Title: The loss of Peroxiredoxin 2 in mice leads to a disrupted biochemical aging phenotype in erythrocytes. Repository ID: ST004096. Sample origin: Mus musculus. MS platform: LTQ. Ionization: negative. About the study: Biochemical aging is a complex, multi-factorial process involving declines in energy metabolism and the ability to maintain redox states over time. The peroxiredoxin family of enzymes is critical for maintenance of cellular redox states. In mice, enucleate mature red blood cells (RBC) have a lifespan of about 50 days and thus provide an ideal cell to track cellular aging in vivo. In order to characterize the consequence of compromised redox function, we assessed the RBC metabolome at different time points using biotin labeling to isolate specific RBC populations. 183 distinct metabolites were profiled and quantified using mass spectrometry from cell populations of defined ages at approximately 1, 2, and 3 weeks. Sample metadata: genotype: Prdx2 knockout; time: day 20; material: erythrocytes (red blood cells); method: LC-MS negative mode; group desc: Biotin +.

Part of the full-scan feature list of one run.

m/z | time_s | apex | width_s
382.8 | 256 | 1.1e3 | 2
253.1 | 257 | 1.0e4 | 2
264.3 | 257 | 1.7e3 | 5
484.1 | 257 | 1.3e3 | 4
266.1 | 257 | 1.1e3 | 3
569.6 | 257 | 1.0e3 | 2
274.0 | 257 | 9.7e2 | 10
243.3 | 257 | 2.2e3 | 7
494.6 | 257 | 1.4e3 | 2
343.4 | 257 | 1.2e3 | 4
504.1 | 257 | 1.2e3 | 5
434.0 | 257 | 1.2e3 | 5
369.7 | 257 | 1.2e3 | 3
765.6 | 257 | 1.0e3 | 4
197.1 | 257 | 5.9e3 | 2
461.0 | 257 | 1.4e3 | 4
462.4 | 257 | 1.4e3 | 3
529.8 | 257 | 1.1e3 | 4
431.5 | 257 | 1.1e3 | 4
302.7 | 257 | 1.1e3 | 5
371.4 | 258 | 1.6e3 | 4
455.2 | 258 | 1.3e3 | 4
204.5 | 258 | 1.2e3 | 5
259.5 | 258 | 1.1e3 | 2
412.4 | 258 | 1.0e3 | 4
562.6 | 258 | 9.7e2 | 5
366.0 | 258 | 9.6e2 | 13
524.3 | 258 | 1.7e3 | 3
482.4 | 258 | 1.4e3 | 4
246.2 | 258 | 1.4e3 | 3
666.2 | 258 | 1.3e3 | 3
342.9 | 258 | 1.3e3 | 3
341.1 | 258 | 1.2e3 | 6
363.1 | 258 | 1.2e3 | 11
419.6 | 258 | 1.2e3 | 4
402.8 | 258 | 1.1e3 | 3
506.7 | 259 | 1.2e3 | 2
432.7 | 259 | 1.1e3 | 4
349.2 | 259 | 1.0e3 | 6
127.1 | 259 | 3.8e3 | 3
434.6 | 259 | 1.4e3 | 5
492.7 | 259 | 1.1e3 | 2
459.8 | 259 | 1.1e3 | 5
328.6 | 260 | 1.9e3 | 5
455.8 | 260 | 1.6e3 | 2
300.3 | 260 | 1.4e3 | 5
442.8 | 260 | 1.2e3 | 5
463.8 | 260 | 1.1e3 | 2
447.5 | 260 | 1.0e3 | 7
493.7 | 260 | 9.7e2 | 3
144.4 | 260 | 5.1e3 | 5
373.3 | 260 | 2.0e3 | 3
446.5 | 260 | 1.2e3 | 5
416.1 | 261 | 5.6e3 | 3
242.2 | 261 | 1.8e3 | 9
524.7 | 261 | 1.6e3 | 5
670.2 | 261 | 1.5e3 | 4
477.3 | 261 | 1.3e3 | 3
357.7 | 261 | 1.2e3 | 7
507.0 | 261 | 1.1e3 | 2
586.1 | 261 | 1.1e3 | 1
461.6 | 261 | 1.1e3 | 2
675.5 | 261 | 1.0e3 | 9
438.4 | 261 | 9.7e2 | 2
316.6 | 261 | 3.9e3 | 16
439.8 | 261 | 1.9e3 | 5
407.8 | 261 | 1.7e3 | 2
332.6 | 261 | 1.3e3 | 5
308.8 | 261 | 1.2e3 | 5
429.7 | 261 | 1.2e3 | 4
414.2 | 261 | 9.7e2 | 5
344.9 | 262 | 1.4e3 | 5
441.7 | 262 | 1.4e3 | 4
335.7 | 262 | 1.4e3 | 4
266.5 | 262 | 1.4e3 | 5
270.3 | 262 | 2.9e3 | 4
274.2 | 262 | 1.4e3 | 5
310.5 | 262 | 1.2e3 | 10
619.9 | 262 | 1.2e3 | 2
944.2 | 263 | 3.6e3 | 2
271.2 | 263 | 3.0e3 | 2
618.8 | 263 | 1.7e3 | 3
345.5 | 263 | 1.7e3 | 4
478.3 | 263 | 1.6e3 | 4
258.9 | 263 | 1.4e3 | 6
612.8 | 263 | 1.3e3 | 4
218.2 | 263 | 1.1e3 | 3
449.6 | 263 | 1.0e3 | 7
248.1 | 263 | 3.1e3 | 2
333.8 | 263 | 2.7e3 | 10
488.1 | 263 | 1.1e3 | 3
500.3 | 263 | 1.1e3 | 5
336.9 | 263 | 1.0e3 | 7
287.4 | 263 | 9.7e2 | 5
242.6 | 263 | 3.2e3 | 3
534.2 | 263 | 2.3e3 | 2
395.6 | 263 | 1.6e3 | 5
399.3 | 263 | 1.5e3 | 3
276.0 | 263 | 1.1e3 | 3
532.4 | 263 | 1.0e3 | 4
680.9 | 263 | 1.0e3 | 3
429.4 | 263 | 9.8e2 | 4
691.8 | 263 | 9.6e2 | 5
236.2 | 264 | 1.1e3 | 10
419.2 | 264 | 1.1e3 | 5
409.1 | 264 | 9.7e2 | 5
296.3 | 264 | 1.4e3 | 4
558.8 | 264 | 1.2e3 | 5
312.9 | 265 | 5.0e3 | 4
374.8 | 265 | 2.9e3 | 2
474.4 | 265 | 1.4e3 | 6
441.1 | 265 | 1.4e3 | 5
363.5 | 265 | 1.3e3 | 3
416.3 | 265 | 1.2e3 | 4
368.0 | 265 | 1.1e3 | 6
480.7 | 265 | 1.1e3 | 3
244.0 | 265 | 1.1e3 | 8
623.1 | 265 | 2.1e3 | 2
247.1 | 265 | 1.3e3 | 6
615.3 | 265 | 9.8e2 | 5
481.9 | 265 | 9.8e2 | 3
206.2 | 266 | 4.8e3 | 3
468.9 | 266 | 1.3e3 | 4
435.7 | 266 | 1.1e3 | 12
245.0 | 266 | 2.2e3 | 9
280.4 | 266 | 1.6e3 | 4
416.8 | 266 | 1.5e3 | 5
274.3 | 266 | 1.4e3 | 7
268.3 | 266 | 1.2e3 | 7
372.2 | 266 | 1.1e3 | 3
384.6 | 266 | 1.0e3 | 20
529.9 | 266 | 1.0e3 | 6
460.4 | 267 | 1.5e3 | 5
431.8 | 267 | 1.3e3 | 6
461.1 | 267 | 1.2e3 | 3
468.3 | 267 | 1.1e3 | 13
434.7 | 267 | 9.6e2 | 4
611.8 | 267 | 9.5e2 | 5
500.7 | 267 | 1.7e3 | 2
523.9 | 267 | 1.7e3 | 9
350.6 | 267 | 1.6e3 | 10
264.1 | 267 | 1.6e3 | 10
404.6 | 267 | 1.5e3 | 3
491.0 | 267 | 1.3e3 | 5
348.9 | 267 | 1.2e3 | 2
476.0 | 267 | 1.2e3 | 7
374.1 | 267 | 1.1e3 | 5
529.3 | 267 | 1.1e3 | 5
594.3 | 267 | 9.6e2 | 5
257.2 | 267 | 4.3e3 | 2
331.4 | 267 | 1.6e3 | 4
365.4 | 267 | 1.4e3 | 5
348.4 | 267 | 1.4e3 | 3
511.7 | 267 | 1.2e3 | 3
314.3 | 268 | 2.0e3 | 4
262.3 | 268 | 1.7e3 | 3
363.0 | 268 | 1.4e3 | 4
300.3 | 268 | 1.2e3 | 5
302.5 | 268 | 1.1e3 | 5
429.1 | 268 | 1.0e3 | 3
461.8 | 268 | 9.8e2 | 4
239.1 | 268 | 4.4e3 | 3
524.5 | 268 | 2.0e3 | 5
387.3 | 268 | 1.6e3 | 3
470.8 | 268 | 1.2e3 | 3
641.7 | 268 | 1.1e3 | 4
541.3 | 268 | 1.0e3 | 4
326.9 | 269 | 1.9e3 | 5
472.2 | 269 | 1.5e3 | 2
506.7 | 269 | 1.2e3 | 5
449.2 | 269 | 1.1e3 | 4
397.1 | 269 | 1.8e3 | 2
345.5 | 269 | 1.8e3 | 3
242.2 | 269 | 1.7e3 | 12
528.2 | 269 | 1.6e3 | 10
509.3 | 269 | 1.1e3 | 3
386.6 | 269 | 1.0e3 | 10
396.0 | 270 | 1.5e3 | 5
429.6 | 270 | 1.2e3 | 10
523.6 | 270 | 1.1e3 | 5
525.4 | 270 | 1.1e3 | 3
454.5 | 270 | 1.1e3 | 12
415.2 | 270 | 1.0e3 | 3
350.2 | 270 | 1.0e3 | 6
339.7 | 270 | 9.9e2 | 3
454.9 | 270 | 1.2e3 | 2
605.5 | 270 | 1.1e3 | 4
504.1 | 270 | 1.0e3 | 4
417.8 | 271 | 3.0e3 | 3
577.7 | 271 | 2.3e3 | 3
252.4 | 271 | 2.0e3 | 3
445.8 | 271 | 1.4e3 | 6
457.8 | 271 | 1.4e3 | 2
437.7 | 271 | 1.3e3 | 3
498.6 | 271 | 1.2e3 | 5
398.7 | 271 | 1.2e3 | 9
503.6 | 271 | 1.0e3 | 3
660.4 | 271 | 9.9e2 | 10
418.5 | 271 | 2.6e3 | 4
424.7 | 271 | 1.8e3 | 5
